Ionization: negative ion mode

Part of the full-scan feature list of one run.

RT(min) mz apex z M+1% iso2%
16.87 682.501 2.2e1 - - -
16.88 900.667 4.8e1 - - -
16.88 940.698 4.7e1 - - -
16.88 872.652 3.7e1 - - -
16.88 942.707 3.6e1 - - -
16.88 905.677 3.3e1 - - -
16.88 717.539 3.0e1 - - -
16.88 1438.997 2.8e1 - - -
16.88 1109.782 2.4e1 - - -
16.89 482.339 5.6e1 - - -
16.89 1441.033 3.4e1 1 53 -
16.89 737.537 2.6e1 - - -
16.89 961.701 2.3e1 - - -
16.90 833.615 3.2e1 - - -
16.90 1022.754 2.9e1 - - -
16.90 1183.805 2.5e1 - - -
16.90 1137.835 2.4e1 - - -
16.90 944.727 4.8e1 - - -
16.90 135.897 3.5e1 - - -
16.90 712.520 3.1e1 - - -
16.90 407.266 1.6e1 - - -
16.90 1090.761 1.6e1 - - -
16.91 919.672 4.9e1 1 53 -
16.91 980.719 3.5e1 - - -
16.91 1096.795 1.8e1 - - -
16.92 737.564 2.7e1 - - -
16.92 922.643 2.2e1 - - -
16.92 1097.749 2.2e1 - - -
16.92 1110.772 2.1e1 - - -
16.93 925.683 5.0e1 - - -
16.93 613.450 4.1e1 - - -
16.93 938.664 2.0e1 - - -
16.93 821.657 2.0e1 - - -
16.94 1076.752 1.8e1 - - -
16.94 716.517 1.4e1 - - -
16.95 725.531 4.9e1 - - -
16.95 805.620 3.9e1 - - -
16.95 947.686 2.6e1 - - -
16.95 700.493 6.2e1 - - -
16.95 1021.725 4.7e1 - - -
